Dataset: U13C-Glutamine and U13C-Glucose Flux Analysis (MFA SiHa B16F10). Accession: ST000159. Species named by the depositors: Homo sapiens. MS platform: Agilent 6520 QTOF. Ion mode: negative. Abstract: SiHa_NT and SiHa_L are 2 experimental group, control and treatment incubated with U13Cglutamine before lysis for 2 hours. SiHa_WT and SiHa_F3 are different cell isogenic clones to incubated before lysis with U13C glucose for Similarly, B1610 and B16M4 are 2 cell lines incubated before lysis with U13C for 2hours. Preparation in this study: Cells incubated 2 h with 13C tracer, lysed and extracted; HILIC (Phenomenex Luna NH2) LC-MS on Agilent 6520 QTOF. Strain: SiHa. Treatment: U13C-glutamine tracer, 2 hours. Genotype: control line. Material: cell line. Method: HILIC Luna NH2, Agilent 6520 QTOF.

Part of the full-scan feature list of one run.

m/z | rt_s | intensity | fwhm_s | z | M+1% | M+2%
468.154 | 338 | 1.9e3 | 52 | - | - | -
372.109 | 338 | 1.3e3 | 23 | - | - | -
662.228 | 339 | 2.2e3 | 53 | - | - | -
298.990 | 339 | 1.3e3 | 23 | - | - | -
830.584 | 339 | 1.1e3 | 10 | 1 | 56 | -
294.109 | 339 | 1.0e3 | 10 | - | - | -
774.549 | 340 | 2.6e3 | 54 | - | - | -
125.022 | 340 | 1.8e3 | 17 | - | - | -
268.103 | 340 | 1.3e3 | 46 | - | - | -
174.061 | 340 | 1.2e3 | 19 | - | - | -
468.151 | 341 | 2.0e3 | 22 | - | - | -
146.028 | 341 | 1.4e3 | 13 | - | - | -
1041.042 | 342 | 1.2e3 | 29 | - | - | -
779.562 | 342 | 1.1e3 | 44 | - | - | -
227.200 | 344 | 1.6e3 | 35 | - | - | -
222.014 | 344 | 1.2e3 | 11 | - | - | -
331.269 | 344 | 1.2e3 | 9 | - | - | -
129.055 | 346 | 1.8e3 | 21 | - | - | -
319.106 | 346 | 1.8e3 | 17 | - | - | -
272.101 | 346 | 1.3e3 | 105 | - | - | -
850.596 | 346 | 1.2e3 | 37 | - | - | -
217.026 | 347 | 3.0e3 | 16 | - | - | -
156.945 | 347 | 1.6e3 | 19 | - | - | -
776.569 | 348 | 2.0e3 | 59 | - | - | -
345.141 | 348 | 1.8e3 | 11 | - | - | -
225.072 | 348 | 1.5e3 | 13 | - | - | -
844.580 | 349 | 1.9e3 | 45 | - | - | -
805.578 | 350 | 2.2e3 | 48 | - | - | -
775.551 | 350 | 1.6e3 | 62 | - | - | -
778.560 | 351 | 2.0e3 | 58 | - | - | -
387.171 | 352 | 1.6e3 | 15 | - | - | -
247.044 | 352 | 1.3e3 | 26 | - | - | -
599.316 | 353 | 1.7e3 | 43 | 1 | 41 | -
168.050 | 353 | 1.0e3 | 19 | - | - | -
806.564 | 354 | 2.0e3 | 42 | 1 | 47 | 23
826.591 | 354 | 1.8e3 | 52 | 1 | 59 | -
274.058 | 354 | 1.2e3 | 28 | - | - | -
372.109 | 354 | 1.1e3 | 7 | - | - | -
404.107 | 354 | 1.0e3 | 38 | - | - | -
777.573 | 354 | 1.0e3 | 62 | - | - | -
460.190 | 355 | 1.3e3 | 7 | - | - | -
235.181 | 356 | 1.2e3 | 14 | - | - | -
173.094 | 357 | 1.1e3 | 14 | - | - | -
432.147 | 359 | 2.1e3 | 32 | - | - | -
392.294 | 359 | 1.0e3 | 15 | - | - | -
832.581 | 360 | 1.4e3 | 42 | - | - | -
802.588 | 360 | 1.2e3 | 46 | - | - | -
311.002 | 361 | 1.8e3 | 27 | - | - | -
870.595 | 361 | 1.0e3 | 36 | - | - | -
312.996 | 362 | 1.1e3 | 28 | - | - | -
334.141 | 362 | 1.0e3 | 15 | - | - | -
830.590 | 364 | 2.7e3 | 41 | 1 | 50 | -
194.935 | 364 | 1.5e3 | 21 | - | - | -
305.069 | 364 | 1.0e3 | 16 | - | - | -
868.602 | 366 | 2.0e3 | 57 | - | - | -
336.898 | 366 | 1.9e3 | 53 | - | - | -
328.116 | 366 | 1.6e3 | 20 | - | - | -
171.134 | 367 | 1.6e3 | 10 | - | - | -
212.076 | 367 | 1.0e3 | 15 | - | - | -
389.307 | 368 | 1.7e3 | 210 | - | - | -
852.605 | 370 | 1.7e3 | 46 | 1 | 65 | 64
869.605 | 370 | 1.2e3 | 51 | - | - | -
344.134 | 371 | 1.3e3 | 28 | - | - | -
392.289 | 371 | 1.3e3 | 68 | - | - | -
168.044 | 372 | 1.0e3 | 11 | - | - | -
334.144 | 372 | 1.0e3 | 21 | - | - | -
177.040 | 373 | 2.1e3 | 145 | - | - | -
844.580 | 373 | 1.4e3 | 25 | 1 | 52 | -
227.202 | 373 | 1.3e3 | 14 | - | - | -
398.120 | 375 | 1.6e3 | 108 | - | - | -
791.548 | 376 | 1.8e3 | 28 | - | - | -
209.071 | 376 | 1.1e3 | 21 | - | - | -
258.921 | 377 | 1.7e3 | 80 | - | - | -
282.035 | 377 | 1.3e3 | 20 | - | - | -
432.145 | 378 | 3.2e3 | 60 | - | - | -
597.304 | 378 | 1.3e3 | 46 | - | - | -
291.099 | 378 | 1.3e3 | 12 | - | - | -
430.061 | 379 | 3.1e3 | 78 | - | - | -
599.317 | 380 | 2.1e3 | 29 | 1 | 47 | -
353.084 | 380 | 1.3e3 | 68 | - | - | -
367.107 | 380 | 1.2e3 | 23 | - | - | -
286.098 | 380 | 1.2e3 | 27 | - | - | -
428.109 | 381 | 2.7e3 | 49 | - | - | -
292.073 | 381 | 2.1e3 | 99 | - | - | -
331.266 | 381 | 2.0e3 | 131 | - | - | -
442.137 | 381 | 1.2e3 | 13 | - | - | -
389.310 | 381 | 1.0e3 | 7 | - | - | -
201.037 | 381 | 1.0e3 | 15 | - | - | -
377.084 | 381 | 1.0e3 | 26 | - | - | -
197.020 | 383 | 2.7e3 | 59 | - | - | -
387.174 | 383 | 1.1e3 | 13 | - | - | -
302.101 | 383 | 1.1e3 | 32 | - | - | -
253.018 | 384 | 1.7e3 | 51 | - | - | -
241.074 | 384 | 1.2e3 | 39 | - | - | -
161.044 | 385 | 1.7e3 | 14 | - | - | -
736.526 | 385 | 1.5e3 | 38 | - | - | -
130.052 | 386 | 3.2e3 | 69 | - | - | -
345.140 | 386 | 2.6e3 | 11 | - | - | -
285.044 | 386 | 2.3e3 | 114 | - | - | -
258.919 | 386 | 2.2e3 | 18 | - | - | -
